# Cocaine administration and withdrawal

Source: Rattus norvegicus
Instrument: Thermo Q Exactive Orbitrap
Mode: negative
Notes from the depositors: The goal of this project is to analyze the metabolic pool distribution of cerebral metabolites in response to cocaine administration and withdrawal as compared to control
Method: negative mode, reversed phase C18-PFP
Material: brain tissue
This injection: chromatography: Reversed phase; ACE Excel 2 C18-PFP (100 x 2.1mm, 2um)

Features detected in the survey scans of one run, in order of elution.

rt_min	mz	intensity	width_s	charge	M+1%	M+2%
3.72	958.9	5.3e3	4	1	50	-
3.72	406.3	5.2e3	5	-	-	-
3.72	486.4	5.2e3	4	-	-	-
3.72	882.3	3.4e4	3	-	-	-
3.72	705.1	1.8e4	2	-	-	-
3.73	853.1	2.9e4	2	1	13	-
3.73	777.6	2.4e4	3	-	-	-
3.73	621.8	9.8e3	2	-	-	-
3.74	806.0	2.7e4	2	-	-	-
3.74	589.4	6.3e3	2	-	-	-
3.74	283.3	5.2e3	6	-	-	-
3.76	997.9	2.0e4	4	-	-	-
3.76	241.1	1.9e4	2	1	17	-
3.76	751.4	1.4e4	3	-	-	-
3.76	755.4	1.4e4	2	1	30	-
3.76	601.2	1.1e4	2	-	-	-
3.76	642.0	1.0e4	5	-	-	-
3.77	802.1	2.3e4	2	1	17	-
3.77	641.7	1.5e4	3	-	-	-
3.77	747.1	7.3e3	3	1	29	-
3.78	802.4	3.6e4	4	1	11	-
3.78	973.9	8.8e3	3	-	-	-
3.80	764.5	9.7e3	3	1	36	-
3.80	830.4	9.2e3	4	-	-	-
3.80	892.7	7.8e3	2	-	-	-
3.80	891.5	5.7e3	2	-	-	-
3.81	820.7	9.9e3	5	-	-	-
3.81	969.3	9.6e3	2	-	-	-
3.81	664.4	7.0e3	4	-	-	-
3.81	454.3	5.5e3	3	1	38	-
3.82	820.0	1.7e4	2	-	-	-
3.82	779.9	1.1e4	4	-	-	-
3.82	789.5	5.9e3	3	1	54	-
3.82	970.0	5.3e3	4	-	-	-
3.82	444.3	5.2e3	3	1	42	-
3.83	281.2	1.3e4	3	1	29	-
3.83	770.7	9.6e3	1	-	-	-
3.83	439.3	5.8e3	5	1	30	-
3.83	228.2	5.1e3	2	-	-	-
3.84	987.8	1.6e4	3	1	49	-
3.84	666.2	1.3e4	4	1	59	-
3.84	657.3	1.2e4	2	-	-	-
3.85	698.2	1.6e4	3	1	18	9
3.85	601.4	8.6e3	2	-	-	-
3.85	494.2	7.8e3	2	1	32	-
3.85	249.1	6.9e3	4	-	-	-
3.85	558.3	5.9e3	3	-	-	-
3.86	364.2	2.8e4	2	1	17	8
3.86	708.2	1.1e4	5	-	-	-
3.86	532.3	1.1e4	3	1	20	-
3.86	927.1	9.6e3	2	-	-	-
3.86	931.1	8.3e3	3	-	-	-
3.86	998.8	1.9e4	3	1	42	-
3.86	363.1	8.9e3	2	-	-	-
3.86	111.2	6.9e3	2	-	-	-
3.86	317.2	5.9e3	2	-	-	-
3.87	762.5	2.8e4	2	1	26	-
3.87	599.1	1.9e4	2	-	-	-
3.87	346.1	1.6e4	2	1	17	-
3.87	860.3	1.0e4	2	-	-	-
3.87	570.4	6.7e3	2	1	48	-
3.88	477.4	3.5e4	2	1	25	9
3.88	744.8	2.9e4	2	1	10	-
3.88	609.9	2.3e4	2	1	22	-
3.88	993.3	9.4e3	3	-	-	-
3.88	499.2	7.6e3	2	1	53	-
3.88	595.6	6.5e3	1	-	-	-
3.89	650.5	3.2e4	2	1	13	-
3.89	430.3	7.7e3	3	-	-	-
3.90	813.3	2.6e4	3	1	11	-
3.90	493.2	5.8e3	4	-	-	-
3.90	251.0	5.7e3	2	1	22	-
3.90	636.3	2.4e4	2	-	-	-
3.90	884.9	1.6e4	3	1	30	25
3.90	618.2	1.0e4	3	-	-	-
3.91	350.3	5.6e3	3	-	-	-
3.92	269.2	1.0e4	2	1	21	-
3.92	373.3	6.8e3	3	-	-	-
3.93	852.1	1.0e4	2	-	-	-
3.93	436.3	8.3e3	2	-	-	-
3.93	781.6	6.5e3	2	-	-	-
3.93	483.1	6.1e3	3	1	38	-
3.94	853.0	1.3e4	3	-	-	-
3.94	809.4	6.0e3	4	1	60	-
3.94	758.8	5.2e3	3	-	-	-
3.95	906.9	1.7e4	3	1	55	-
3.95	980.9	1.3e4	4	1	64	-
3.95	411.2	1.0e4	2	-	-	-
3.95	543.8	7.3e3	1	-	-	-
3.95	544.5	5.3e3	2	-	-	-
3.96	787.3	3.2e4	3	-	-	-
3.96	265.0	1.6e4	2	1	19	-
3.96	731.0	1.3e4	2	-	-	-
3.96	637.0	1.0e4	2	-	-	-
3.96	975.0	9.8e3	3	1	38	-
3.96	980.4	8.9e3	2	1	89	15
3.97	834.2	2.6e4	3	1	21	-
3.97	629.7	2.1e4	3	-	-	-
3.97	669.5	1.2e4	2	-	-	-
3.97	274.1	1.2e4	3	1	25	-
3.97	974.5	8.9e3	6	-	-	-
3.97	584.7	7.6e3	2	-	-	-
3.98	838.1	3.4e4	2	-	-	-
3.98	242.2	1.2e4	2	-	-	-
3.98	838.8	9.1e3	4	-	-	-
3.98	783.5	7.1e3	3	-	-	-
4.00	298.2	1.2e4	2	-	-	-
4.00	646.9	1.1e4	3	-	-	-
4.00	444.4	1.2e4	2	1	42	-
4.00	350.2	6.9e3	4	1	34	-
4.01	862.9	2.3e4	3	-	-	-
4.01	850.3	8.6e3	2	1	45	-
4.02	883.5	1.3e4	3	1	45	-
4.02	802.7	8.0e3	4	-	-	-
4.03	766.4	2.4e4	2	-	-	-
4.03	806.8	8.0e3	4	1	33	-
4.03	282.2	7.7e3	2	-	-	-
4.03	730.1	7.0e3	2	-	-	-
4.03	574.5	6.3e3	2	-	-	-
4.03	973.7	5.3e3	4	-	-	-
4.04	930.6	3.6e4	3	-	-	-
4.04	697.7	1.7e4	2	-	-	-
4.04	940.2	1.1e4	2	-	-	-
4.04	791.4	8.5e3	4	1	70	-
4.04	698.3	7.5e3	3	1	32	-
4.04	987.0	6.2e3	4	-	-	-
4.04	806.0	5.8e3	3	-	-	-
4.05	781.1	2.4e4	2	1	15	-
4.05	332.2	2.3e4	2	1	25	15
4.05	442.4	1.5e4	2	1	32	-
4.05	215.1	5.3e3	3	-	-	-
4.06	825.3	7.2e3	2	-	-	-
4.06	317.3	6.7e3	3	-	-	-
4.06	676.8	5.2e3	3	-	-	-
4.07	776.8	2.5e4	1	1	14	-
4.07	845.3	2.4e4	2	1	51	-
4.07	355.1	2.2e4	2	1	25	-
4.07	794.7	1.3e4	4	-	-	-
4.07	253.1	9.1e3	3	-	-	-
4.07	456.2	7.5e3	3	-	-	-
4.07	155.2	1.5e4	2	-	-	-
4.07	452.3	6.0e3	3	1	42	-
4.08	410.3	3.0e4	2	-	-	-
4.08	984.1	7.3e3	4	-	-	-
4.09	984.8	1.2e4	2	-	-	-
4.09	313.1	5.2e3	2	-	-	-
4.10	271.2	1.4e4	2	1	29	-
4.10	614.8	1.3e4	3	-	-	-
4.10	637.1	6.5e3	4	1	33	-
4.11	531.3	3.0e4	4	1	36	11
4.11	592.9	9.2e3	3	-	-	-
4.11	143.1	2.6e4	2	-	-	-
4.11	145.0	1.1e4	10	-	-	-
4.11	321.1	8.5e3	3	-	-	-
4.11	340.3	5.5e3	2	-	-	-
4.12	274.1	3.6e4	2	1	18	3
4.12	399.3	5.7e3	3	-	-	-
4.12	932.3	5.5e3	4	-	-	-
4.13	594.3	2.9e4	2	1	26	15
4.13	141.2	1.3e4	2	-	-	-
4.13	679.6	1.1e4	4	1	53	-
4.13	838.7	1.1e4	3	-	-	-
4.13	879.8	1.0e4	3	-	-	-
4.13	442.3	8.8e3	2	-	-	-
4.13	544.4	8.3e3	2	1	36	-
4.13	782.4	7.3e3	2	-	-	-
4.13	294.1	6.6e3	3	-	-	-
4.13	771.0	5.7e3	2	-	-	-
4.14	906.6	2.9e4	2	1	25	-
4.14	819.4	1.7e4	3	1	9	13
4.14	296.6	1.4e4	1	-	-	-
4.14	695.8	1.4e4	3	-	-	-
4.14	628.9	1.1e4	3	-	-	-
4.14	655.3	1.1e4	3	-	-	-
4.14	305.2	8.1e3	3	1	22	-
4.14	297.4	6.4e3	1	-	-	-
4.14	616.3	5.8e3	2	1	48	-
4.15	197.1	7.9e3	2	-	-	-
4.15	127.1	5.3e3	3	-	-	-
4.15	768.4	7.1e3	3	1	58	-
4.15	712.3	5.4e3	3	-	-	-
4.17	466.2	1.0e4	2	1	43	-
4.17	253.2	6.8e3	3	-	-	-
4.18	250.5	1.1e4	2	-	-	-
4.18	589.2	8.3e3	2	-	-	-
4.18	502.3	7.5e3	2	-	-	-
4.19	791.5	2.4e4	2	-	-	-
4.19	314.3	1.1e4	2	1	32	-
4.19	281.2	1.1e4	3	-	-	-
4.19	484.3	6.3e3	2	1	44	-
4.19	590.3	5.4e3	2	-	-	-
4.19	257.2	8.8e3	2	-	-	-
4.19	235.3	5.6e3	4	-	-	-
4.20	471.4	2.6e4	3	1	36	13
4.20	493.4	6.3e3	3	1	43	-
4.20	930.9	5.3e3	3	-	-	-
4.21	385.1	1.9e4	1	1	26	19
4.21	338.3	6.6e3	2	-	-	-
4.22	468.3	6.3e3	2	-	-	-
4.23	307.3	1.0e4	2	1	28	-
